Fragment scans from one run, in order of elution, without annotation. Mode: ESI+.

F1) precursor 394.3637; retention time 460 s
Ion m/z: 89.0615, 195.1281, 133.0898, 303.1912, 157.1046
INTENSITY: 999, 811, 617, 350, 211

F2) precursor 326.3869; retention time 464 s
Ion m/z: 326.3859, 186.2268, 184.2103, 187.2305, 215.0219, 269.1373
INTENSITY: 999, 175, 29, 27, 6, 6

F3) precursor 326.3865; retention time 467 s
Ion m/z: 326.3861, 186.2269, 187.2271, 184.2130, 251.0832
INTENSITY: 999, 229, 29, 23, 10

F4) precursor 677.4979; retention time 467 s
Ion m/z: 677.4976, 365.1446, 337.1124, 366.1489, 338.1142, 675.4734, 367.1550
INTENSITY: 999, 336, 144, 60, 25, 15, 11

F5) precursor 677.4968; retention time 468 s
Ion m/z: 677.4968, 365.1447, 337.1129, 366.1466, 338.1163, 675.4758
INTENSITY: 999, 356, 187, 59, 40, 12

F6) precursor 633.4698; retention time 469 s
Ion m/z: 633.4694, 631.4346, 337.1118, 630.2537, 630.4061
INTENSITY: 999, 24, 11, 10, 5

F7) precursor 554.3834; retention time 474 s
Ion m/z: 554.3843, 551.3815, 551.3499, 552.3887, 133.0871, 385.1866
INTENSITY: 999, 50, 39, 35, 27, 25

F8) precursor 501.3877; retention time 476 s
Ion m/z: 501.3878, 499.3860, 433.2011, 415.1912, 451.2130, 397.1945, 499.3160, 434.2003
INTENSITY: 999, 103, 30, 26, 14, 8, 8, 7

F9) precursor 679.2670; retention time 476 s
Ion m/z: 365.1440, 677.4959, 337.1127, 366.1478, 338.1168
INTENSITY: 999, 519, 492, 250, 87

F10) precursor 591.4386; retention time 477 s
Ion m/z: 411.3722, 589.4422, 412.3745, 413.3785, 591.4450, 429.3817
INTENSITY: 999, 483, 325, 48, 35, 32

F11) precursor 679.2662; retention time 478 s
Ion m/z: 365.1448, 677.4966, 337.1124, 366.1483, 338.1162, 367.1510
INTENSITY: 999, 853, 462, 205, 77, 33

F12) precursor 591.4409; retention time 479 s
Ion m/z: 411.3713, 589.4413, 412.3749, 413.3808, 429.3864, 591.4488
INTENSITY: 999, 486, 383, 58, 35, 31

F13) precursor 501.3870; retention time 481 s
Ion m/z: 501.3864, 499.3856, 433.1988, 415.1956, 451.2062, 416.1919, 397.1816, 498.3252
INTENSITY: 999, 176, 39, 33, 23, 18, 17, 16

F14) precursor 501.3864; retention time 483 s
Ion m/z: 501.3873, 499.3881, 415.1957, 433.1935, 498.2780, 434.1878, 498.3692, 337.1158
INTENSITY: 999, 213, 56, 42, 35, 22, 21, 19

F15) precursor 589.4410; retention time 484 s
Ion m/z: 589.4427, 411.3713, 412.3743, 587.4163, 393.3594, 413.3829, 429.3759, 133.0969
INTENSITY: 999, 813, 215, 51, 43, 34, 31, 25

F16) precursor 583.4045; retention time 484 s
Ion m/z: 583.4043, 267.1621, 581.3720, 133.0892, 581.3082, 337.1248
INTENSITY: 999, 61, 45, 38, 37, 34

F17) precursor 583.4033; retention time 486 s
Ion m/z: 583.4048, 580.3737, 267.1642, 117.0927, 581.4040, 581.3316
INTENSITY: 999, 28, 27, 20, 20, 20

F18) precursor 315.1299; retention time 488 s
Ion m/z: 149.0629, 105.0358, 150.0669
INTENSITY: 999, 438, 153

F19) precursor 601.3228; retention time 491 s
Ion m/z: 601.3231, 315.1039, 545.2578, 527.2491, 259.0395, 471.1872, 179.0723, 499.2543, 316.1068, 501.2683, 546.2603, 528.2505, 365.1437, 443.1948, 177.0324, 260.0458, 500.2576, 472.1857
INTENSITY: 999, 295, 164, 160, 126, 95, 91, 89, 64, 43, 33, 30, 28, 24, 22, 18, 18, 18

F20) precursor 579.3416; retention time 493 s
Ion m/z: 263.0005, 180.9933, 235.0051, 244.9888, 319.0634, 199.0049, 219.0093, 264.0036, 237.0573, 449.2032, 162.9820, 216.9932, 152.9967, 393.1390, 375.1287, 291.0695, 293.1200, 281.0109
INTENSITY: 999, 459, 353, 204, 145, 113, 92, 81, 76, 71, 64, 60, 55, 52, 51, 50, 43, 36

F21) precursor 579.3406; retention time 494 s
Ion m/z: 263.0004, 180.9936, 235.0055, 244.9893, 319.0638, 219.0088, 237.0571, 199.0040, 264.0053, 449.2026, 152.9973, 162.9827, 216.9947, 375.1280, 393.1402, 281.0122, 291.0702, 145.0073
INTENSITY: 999, 465, 397, 218, 156, 98, 85, 84, 83, 77, 72, 72, 69, 52, 45, 43, 40, 32

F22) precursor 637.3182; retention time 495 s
Ion m/z: 581.2546, 637.3185, 393.0942, 582.2581, 525.1910, 337.0320, 526.1932, 147.1195, 583.2618, 469.1267, 394.0970, 239.0521
INTENSITY: 999, 394, 351, 340, 302, 217, 89, 68, 57, 54, 52, 34

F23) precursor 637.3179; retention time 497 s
Ion m/z: 581.2542, 393.0950, 525.1906, 637.3164, 582.2576, 337.0307, 526.1951, 147.1187, 394.0971, 469.1265, 583.2629, 239.0530, 338.0320, 295.1157
INTENSITY: 999, 423, 334, 329, 305, 291, 93, 84, 73, 62, 61, 36, 35, 31

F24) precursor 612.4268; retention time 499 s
Ion m/z: 612.4241, 609.3849, 315.1094, 283.2720, 117.0946, 610.4266, 609.3176, 175.1366, 609.9318
INTENSITY: 999, 49, 34, 33, 31, 26, 24, 22, 22

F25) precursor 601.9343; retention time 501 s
Ion m/z: 315.1035, 545.2616, 499.2559, 527.2473, 365.1382, 175.1367, 179.0709, 505.3412, 117.0917, 259.0392, 471.1867, 599.3719, 528.2470, 389.2573, 501.2637, 447.2987, 563.3845, 316.1042
INTENSITY: 999, 344, 312, 270, 260, 249, 238, 230, 225, 225, 224, 187, 145, 128, 124, 124, 121, 114

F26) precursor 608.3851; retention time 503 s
Ion m/z: 608.3836, 605.4601, 605.4142, 606.4115, 411.1498, 445.3167, 401.2939, 447.3006
INTENSITY: 999, 220, 172, 142, 88, 87, 80, 74

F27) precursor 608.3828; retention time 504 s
Ion m/z: 608.3831, 605.4398, 606.4092, 367.1306, 489.3422, 533.3766, 401.2924, 366.1489, 115.0819, 445.3134, 411.1594, 499.1970
INTENSITY: 999, 98, 97, 84, 77, 76, 70, 66, 66, 63, 58, 52

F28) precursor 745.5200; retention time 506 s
Ion m/z: 745.5246, 743.5129, 742.4430
INTENSITY: 999, 79, 41

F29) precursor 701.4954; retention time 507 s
Ion m/z: 701.4941, 337.1110, 699.4935, 365.1307, 699.4539, 699.4174
INTENSITY: 999, 46, 45, 38, 30, 28

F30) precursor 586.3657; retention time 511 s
Ion m/z: 586.3687, 583.4062, 583.8994, 533.3743, 323.0921, 489.3513, 411.3667, 427.3158, 559.3986, 133.0887, 543.2369, 558.0209, 446.3239
INTENSITY: 999, 115, 97, 95, 85, 68, 65, 64, 62, 58, 57, 56, 55

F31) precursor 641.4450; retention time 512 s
Ion m/z: 641.4459, 325.2045, 337.1122, 639.4125, 447.2961, 639.4750, 259.0978, 639.3669, 338.1114
INTENSITY: 999, 88, 83, 20, 19, 18, 16, 16, 15

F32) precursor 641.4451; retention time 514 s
Ion m/z: 641.4454, 325.2024, 337.1097, 638.4305, 365.1457, 639.3972, 117.0887, 639.8976, 621.4221, 186.1259, 326.2108
INTENSITY: 999, 83, 63, 17, 15, 14, 14, 13, 12, 11, 10

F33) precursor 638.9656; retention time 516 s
Ion m/z: 325.2029, 337.1071, 637.3921, 636.4310, 326.2058, 635.4372, 338.1141, 563.3904
INTENSITY: 999, 907, 402, 297, 295, 295, 252, 235

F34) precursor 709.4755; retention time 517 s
Ion m/z: 709.4757, 365.1424, 707.5081, 366.1453, 401.2943, 367.1212, 337.1158, 323.0911, 445.3228, 489.3559, 706.4077, 707.4324, 707.9276, 402.2958, 706.4978, 505.3394
INTENSITY: 999, 849, 201, 186, 144, 103, 101, 87, 84, 78, 77, 66, 49, 37, 35, 35

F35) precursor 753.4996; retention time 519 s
Ion m/z: 753.5030, 751.5342, 445.3205, 323.0916, 401.2944, 337.1072, 751.4774, 489.3402, 446.3193, 367.1220, 751.9609, 402.2984
INTENSITY: 999, 118, 93, 90, 72, 56, 56, 36, 36, 30, 28, 25

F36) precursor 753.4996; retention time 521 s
Ion m/z: 753.5019, 751.5350, 323.0941, 445.3170, 401.2966, 367.1215, 339.2599, 337.1108, 279.0683, 446.3277
INTENSITY: 999, 85, 65, 49, 46, 44, 41, 31, 30, 23

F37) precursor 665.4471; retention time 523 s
Ion m/z: 665.4458, 663.4684, 401.2945, 663.4059, 365.1436, 357.2721, 325.2033, 445.3180, 323.0941, 402.3041, 339.2609, 446.3285, 366.1616
INTENSITY: 999, 264, 155, 142, 94, 81, 76, 68, 68, 53, 46, 41, 37

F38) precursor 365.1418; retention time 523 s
Ion m/z: 365.1411, 145.1028, 159.1173, 133.1019, 243.0989, 147.1177, 213.1668, 117.0716
INTENSITY: 999, 113, 111, 63, 59, 58, 52, 48

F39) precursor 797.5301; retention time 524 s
Ion m/z: 797.5292, 795.5734, 401.2929, 445.3272, 367.1208, 184.0751, 323.0941, 279.0684, 794.4998, 794.5485, 337.1043
INTENSITY: 999, 73, 66, 50, 43, 40, 32, 25, 24, 23, 22

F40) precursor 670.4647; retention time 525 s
Ion m/z: 670.4677, 667.5193, 667.4547, 667.4073, 668.5211, 365.1411, 117.0914, 668.4128, 325.2003
INTENSITY: 999, 95, 55, 33, 32, 25, 24, 22, 21

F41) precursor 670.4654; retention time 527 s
Ion m/z: 670.4658, 667.4511, 667.5256, 668.5282, 365.1462, 668.4059, 668.4551, 366.1426, 325.2084, 337.1181, 505.3420, 389.2483, 175.1345, 117.0915
INTENSITY: 999, 43, 27, 18, 17, 15, 12, 10, 10, 10, 9, 8, 8, 8

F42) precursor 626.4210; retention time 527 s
Ion m/z: 623.0411, 624.0430, 626.4194, 541.0195, 622.0382, 479.0019
INTENSITY: 999, 257, 187, 84, 37, 36

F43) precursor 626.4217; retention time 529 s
Ion m/z: 623.0415, 624.0433, 626.4192, 541.0190, 623.3817, 478.9992, 559.0270, 622.0443
INTENSITY: 999, 279, 199, 114, 42, 41, 39, 34

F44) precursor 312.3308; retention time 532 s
Ion m/z: 149.0609, 312.3310, 105.0353, 88.0758, 310.3173
INTENSITY: 999, 828, 279, 58, 50

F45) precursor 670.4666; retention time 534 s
Ion m/z: 670.4639, 667.4139, 325.2032, 365.1459, 337.1093, 667.5309, 668.4079, 326.2072
INTENSITY: 999, 132, 78, 73, 46, 32, 29, 26

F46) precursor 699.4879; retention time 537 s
Ion m/z: 699.4860, 337.1055, 175.1368, 117.0917, 505.3496, 186.1249, 389.2660, 697.4664
INTENSITY: 999, 18, 17, 15, 15, 11, 10, 10

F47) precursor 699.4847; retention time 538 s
Ion m/z: 699.4860, 337.1084, 389.2608, 175.1358, 117.0928, 447.2991, 186.1265, 622.4396, 157.1181, 282.2762, 401.2291
INTENSITY: 999, 16, 13, 12, 10, 9, 7, 7, 7, 7, 7

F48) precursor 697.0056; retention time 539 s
Ion m/z: 117.0919, 389.2448, 505.3347, 186.1250, 563.3862, 337.1107, 313.2008, 693.4983, 695.4690, 175.1352, 679.4706, 447.2972, 448.3119
INTENSITY: 999, 936, 903, 789, 751, 725, 713, 713, 694, 687, 643, 554, 503

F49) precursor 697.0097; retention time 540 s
Ion m/z: 505.3449, 117.0926, 337.1120, 693.4746, 695.4990, 157.1022, 175.1353, 445.2965, 186.1251, 291.2202, 233.1796, 389.2575, 447.2990
INTENSITY: 999, 787, 705, 623, 437, 432, 359, 359, 350, 342, 337, 329, 329

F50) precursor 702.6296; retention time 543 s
Ion m/z: 699.4849, 384.3315, 699.9860, 700.4871, 401.3592, 665.6086, 385.3331, 698.9781, 700.9887, 666.6129, 402.3611, 355.3054, 365.1425, 667.6155, 386.3364, 367.3033
INTENSITY: 999, 756, 692, 387, 375, 271, 236, 137, 126, 124, 99, 88, 88, 41, 40, 34

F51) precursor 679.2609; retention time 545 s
Ion m/z: 365.1404, 337.1096, 645.6385, 366.1440, 381.3887, 338.1142, 677.4562, 646.6421, 382.3962, 367.1457, 364.3630
INTENSITY: 999, 499, 239, 211, 194, 118, 60, 52, 36, 35, 34

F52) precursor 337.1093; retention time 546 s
Ion m/z: 337.1105, 335.1941, 256.2682, 298.2998
INTENSITY: 999, 78, 76, 47

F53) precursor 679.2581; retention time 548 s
Ion m/z: 365.1406, 337.1097, 366.1441, 338.1126, 381.3878, 645.6352, 677.4506, 646.6373, 367.1440, 382.3931
INTENSITY: 999, 469, 196, 114, 114, 112, 47, 42, 36, 30

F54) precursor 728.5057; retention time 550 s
Ion m/z: 728.5070, 725.5049, 725.8422, 726.1735, 726.5057, 389.2602, 679.4694, 117.0929, 447.2986, 724.9779, 505.3437, 724.4816
INTENSITY: 999, 100, 85, 42, 39, 20, 18, 18, 18, 12, 11, 8

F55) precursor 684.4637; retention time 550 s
Ion m/z: 684.4610, 381.3901, 645.6378, 646.6410, 382.3947, 366.1461, 367.1498, 661.4621, 337.1050, 338.1137, 681.4690, 681.9247, 661.9617, 339.1158, 680.9464, 364.3605, 662.4556, 115.0757
INTENSITY: 999, 208, 167, 137, 77, 63, 62, 47, 39, 39, 39, 38, 36, 35, 33, 31, 30, 29

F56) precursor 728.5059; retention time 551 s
Ion m/z: 728.5062, 725.5014, 725.8386, 726.1719, 726.5105, 175.1307, 389.2570, 117.0926, 505.3463, 726.8450, 680.4750, 233.1781, 725.5748, 447.3105, 99.0819, 313.2013
INTENSITY: 999, 52, 49, 42, 25, 15, 12, 11, 9, 8, 8, 7, 7, 6, 5, 5

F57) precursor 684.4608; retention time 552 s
Ion m/z: 684.4612, 645.6368, 381.3875, 646.6431, 365.1406, 366.1492, 338.1161, 680.9468, 367.1492, 681.4655, 364.3640, 382.3900, 337.1110, 115.0767, 100.1141, 339.1150, 248.9982
INTENSITY: 999, 202, 188, 119, 93, 87, 65, 63, 60, 57, 54, 52, 45, 40, 37, 36, 30

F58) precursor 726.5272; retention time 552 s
Ion m/z: 723.4868, 724.4801, 389.2565, 724.4074, 447.2937, 117.0928, 723.3964, 679.4691, 724.9745, 505.3513, 621.4278, 723.5602, 337.1148, 723.6080, 563.3724, 255.1559, 157.1213, 233.1832
INTENSITY: 999, 538, 380, 295, 288, 271, 236, 224, 210, 193, 191, 182, 158, 154, 149, 146, 142, 139

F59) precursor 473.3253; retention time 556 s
Ion m/z: 361.1969, 305.1333, 362.1992, 417.2625, 249.0719, 251.0517, 307.1182, 306.1357, 363.1839, 418.2639, 471.3388, 361.1461
INTENSITY: 999, 551, 290, 263, 222, 168, 122, 116, 103, 63, 63, 52

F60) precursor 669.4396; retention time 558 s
Ion m/z: 669.4367, 325.2012, 666.4554, 667.4124, 365.1389, 647.4412, 646.9334, 337.1104, 647.9105, 667.5010
INTENSITY: 999, 104, 99, 97, 65, 64, 43, 40, 39, 38

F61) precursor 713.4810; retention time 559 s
Ion m/z: 713.4816, 115.0761, 711.4418, 710.4719, 389.2543, 233.1760, 337.1064, 117.0900, 387.2395, 447.2961, 563.3893, 503.3297, 679.4713, 710.3996, 175.1356, 331.2143, 329.2011, 561.3626
INTENSITY: 999, 189, 180, 164, 124, 106, 100, 98, 86, 83, 80, 79, 69, 69, 68, 67, 62, 60

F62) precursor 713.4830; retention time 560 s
Ion m/z: 713.4824, 711.4360, 115.0756, 710.4732, 117.0917, 387.2380, 447.2983, 563.3842, 389.2662, 175.1352, 87.0439, 338.1088, 679.4755, 690.4820, 337.1108, 677.4510, 505.3439, 331.2131
INTENSITY: 999, 108, 98, 93, 92, 67, 60, 57, 54, 50, 46, 41, 38, 37, 33, 32, 30, 30

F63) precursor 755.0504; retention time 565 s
Ion m/z: 753.4971, 117.0930, 505.3351, 679.4648, 186.1282, 447.2836, 622.4349, 751.5090, 313.1968, 389.2590, 737.5141, 331.2121, 563.3809, 621.3933
INTENSITY: 999, 503, 408, 337, 285, 272, 268, 231, 222, 199, 199, 181, 175, 166

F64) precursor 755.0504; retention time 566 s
Ion m/z: 753.5063, 175.1347, 117.0902, 563.3790, 621.4213, 389.2561, 447.2999, 679.4495, 331.2198, 505.3373, 737.5068, 115.0793, 313.1938, 186.1264
INTENSITY: 999, 502, 482, 482, 370, 364, 338, 318, 292, 289, 274, 269, 248, 231

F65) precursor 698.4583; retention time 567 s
Ion m/z: 698.4580, 675.4577, 675.9542, 337.1078, 87.0469, 384.3382
INTENSITY: 999, 78, 59, 55, 46, 43

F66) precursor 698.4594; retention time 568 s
Ion m/z: 698.4564, 675.9665, 384.3282, 475.2919, 676.4633, 675.4288
INTENSITY: 999, 128, 53, 53, 44, 42

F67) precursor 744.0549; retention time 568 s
Ion m/z: 742.5027, 175.1353, 505.3385, 447.2974, 115.0750, 389.2560, 445.2867, 563.3799, 117.0917, 387.2386, 679.4653, 621.4227, 503.3253, 233.1808, 331.2194, 561.3650, 738.5206, 157.1067
INTENSITY: 999, 332, 281, 236, 222, 219, 217, 201, 199, 191, 171, 159, 144, 138, 110, 105, 101, 100

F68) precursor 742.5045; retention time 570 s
Ion m/z: 742.5040, 505.3478, 115.0755, 563.3835, 117.0925, 447.2957, 445.2859, 677.4609, 389.2504, 621.4200, 233.1768, 99.0809, 156.0992, 157.1261, 485.3161, 503.3182, 679.4691, 137.1091
INTENSITY: 999, 110, 106, 104, 89, 85, 82, 57, 51, 49, 41, 35, 34, 34, 34, 33, 32, 32

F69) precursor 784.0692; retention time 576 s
Ion m/z: 117.0919, 447.3011, 621.4255, 115.0784, 505.3378, 563.3740, 157.1045, 679.4664, 186.1244, 337.1057, 389.2550, 233.1775, 387.2371, 175.1326, 99.0807, 622.4288, 737.5178, 206.1431
INTENSITY: 999, 970, 883, 806, 787, 777, 700, 647, 608, 599, 555, 531, 521, 502, 473, 444, 439, 430

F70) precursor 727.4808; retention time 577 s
Ion m/z: 727.4787, 725.5065, 725.8405, 704.9755, 117.0919, 108.0842, 704.4758, 229.1474
INTENSITY: 999, 179, 143, 58, 57, 46, 41, 34

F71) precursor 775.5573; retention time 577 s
Ion m/z: 447.2982, 505.3418, 117.0906, 563.3835, 679.4641, 389.2550, 621.4244, 175.1348, 737.5057, 115.0754, 445.2819, 331.2129, 157.1235, 233.1790, 157.1046, 186.1244, 680.4692, 564.3813
INTENSITY: 999, 910, 727, 683, 672, 611, 595, 565, 391, 357, 341, 321, 315, 294, 263, 246, 240, 235

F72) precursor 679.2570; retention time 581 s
Ion m/z: 365.1413, 337.1071, 366.1436, 338.1110, 677.4205, 367.1442
INTENSITY: 999, 410, 223, 61, 60, 52

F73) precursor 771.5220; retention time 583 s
Ion m/z: 771.5231, 389.2562, 447.2954, 505.3382, 115.0775, 175.1332, 621.4255, 563.3729, 445.2813, 679.4819, 117.0904, 387.2380, 561.3658, 737.5036
INTENSITY: 999, 93, 87, 87, 85, 74, 69, 67, 64, 64, 56, 56, 48, 46

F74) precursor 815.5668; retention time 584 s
Ion m/z: 815.5694, 447.3050, 337.1082, 117.0880, 233.1792
INTENSITY: 999, 43, 40, 24, 19

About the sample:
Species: Homo sapiens
Acquired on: maXis
Study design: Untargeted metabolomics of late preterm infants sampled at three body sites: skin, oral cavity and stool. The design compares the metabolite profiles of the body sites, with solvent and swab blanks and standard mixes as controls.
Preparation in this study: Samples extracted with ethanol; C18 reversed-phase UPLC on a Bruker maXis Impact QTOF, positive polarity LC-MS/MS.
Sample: material: skin swab; method: C18 RP-UPLC maXis Impact positive mode; clinical group: healthy late preterm infant
Repository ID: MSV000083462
